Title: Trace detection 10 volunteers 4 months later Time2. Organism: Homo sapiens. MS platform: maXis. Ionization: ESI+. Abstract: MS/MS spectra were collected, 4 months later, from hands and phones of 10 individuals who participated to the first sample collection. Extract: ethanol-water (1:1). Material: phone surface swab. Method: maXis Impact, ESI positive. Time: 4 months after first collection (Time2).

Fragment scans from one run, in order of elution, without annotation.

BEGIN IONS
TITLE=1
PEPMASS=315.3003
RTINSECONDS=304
315.301 100
307.176 11
305.129 10
302.676 14
299.161 11
298.272 36
281.222 11
275.075 12
274.927 9
265.239 10
265.110 13
258.118 11
256.254 9
255.251 30
254.247 83
235.058 16
225.165 12
214.922 12
213.151 12
176.899 11
171.099 13
155.055 15
152.041 10
137.100 13
129.061 13
119.081 10
111.116 12
111.050 11
END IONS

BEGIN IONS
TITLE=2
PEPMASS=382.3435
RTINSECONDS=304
382.343 100
373.173 17
369.277 22
362.805 19
348.292 37
336.221 25
334.214 21
331.291 19
323.213 20
320.305 28
310.312 34
305.283 17
295.322 18
293.289 23
283.058 21
277.275 23
259.107 20
250.190 21
212.194 20
203.143 20
201.092 18
184.164 18
184.026 17
153.905 18
133.108 22
132.090 24
109.098 18
83.050 26
END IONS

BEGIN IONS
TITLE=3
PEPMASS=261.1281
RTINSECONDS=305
261.132 100
239.155 22
238.153 11
238.039 19
237.947 26
231.117 33
230.110 32
220.873 21
220.076 30
203.140 17
200.102 26
194.040 34
193.076 30
180.945 29
175.027 24
152.076 26
147.113 20
132.970 27
115.050 24
108.080 25
101.950 16
END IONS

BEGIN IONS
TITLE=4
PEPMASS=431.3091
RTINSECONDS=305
429.391 8
411.235 9
406.098 9
387.914 8
367.280 8
345.181 10
340.222 8
337.109 10
335.182 10
328.158 9
323.130 11
318.180 10
302.859 9
298.272 10
261.187 8
261.027 9
255.252 23
254.247 100
249.146 8
239.090 12
227.122 9
226.951 10
221.057 9
214.108 10
205.096 8
134.073 10
133.064 13
109.071 10
END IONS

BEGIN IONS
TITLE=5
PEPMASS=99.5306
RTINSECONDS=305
97.009 93
91.028 100
88.019 91
79.015 73
END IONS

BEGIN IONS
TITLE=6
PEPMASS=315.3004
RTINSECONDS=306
315.298 62
313.187 14
299.280 24
297.257 17
291.111 13
287.261 14
280.258 16
266.976 18
255.254 26
254.289 13
254.249 100
221.190 14
218.072 18
216.113 15
212.974 13
207.173 15
199.062 15
179.046 18
171.103 19
155.112 14
150.067 13
149.064 14
147.110 13
143.107 14
139.071 26
116.072 13
115.086 25
107.052 16
END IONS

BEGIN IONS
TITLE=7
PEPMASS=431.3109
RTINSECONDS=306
429.283 9
429.247 15
429.195 13
415.483 10
415.263 10
393.258 14
389.223 9
371.208 9
344.161 11
322.165 10
320.228 9
304.166 10
298.267 9
297.127 13
256.276 9
255.250 14
254.248 100
217.141 10
217.112 10
205.909 9
197.073 10
181.121 8
134.067 11
133.080 11
121.104 10
119.089 10
115.075 9
113.092 9
END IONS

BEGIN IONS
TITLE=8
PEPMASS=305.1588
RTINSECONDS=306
305.160 100
303.181 32
290.919 43
287.234 28
287.204 34
285.285 29
275.118 50
258.182 25
256.260 66
253.085 32
247.170 24
245.069 26
243.172 19
243.117 36
227.131 20
214.143 9
208.936 18
195.069 38
189.120 23
169.049 34
133.066 31
111.113 33
END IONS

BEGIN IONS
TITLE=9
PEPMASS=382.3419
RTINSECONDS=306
380.183 66
351.189 67
348.303 69
346.176 66
345.132 95
341.360 84
336.294 94
331.284 88
310.306 84
305.167 100
301.137 70
293.222 72
277.225 100
273.184 64
265.200 78
246.873 69
245.016 78
242.924 66
238.106 81
215.029 86
211.102 83
209.051 92
208.166 98
177.874 78
155.102 83
137.060 80
135.075 80
121.043 66
END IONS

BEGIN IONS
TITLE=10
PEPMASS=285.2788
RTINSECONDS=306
269.257 50
268.268 100
268.174 46
268.099 10
267.187 44
253.161 63
231.089 10
225.152 47
199.154 31
196.978 49
195.167 29
185.083 57
147.040 31
135.048 53
126.002 51
118.096 59
111.078 25
97.102 44
END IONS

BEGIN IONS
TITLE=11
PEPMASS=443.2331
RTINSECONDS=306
443.227 100
441.393 19
441.274 17
441.229 25
423.368 20
423.182 17
409.320 20
408.326 17
399.169 36
391.744 20
381.333 18
357.061 21
356.095 19
340.335 18
326.117 16
296.177 26
291.096 19
272.089 19
267.168 19
259.133 17
245.069 19
216.154 19
179.155 16
163.147 18
151.074 19
125.103 24
115.075 20
111.044 18
END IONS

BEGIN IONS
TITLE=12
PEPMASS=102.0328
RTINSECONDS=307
100.104 4
100.032 18
99.001 13
97.027 14
91.024 12
88.101 3
88.023 98
84.958 10
80.020 15
79.079 3
79.017 100
END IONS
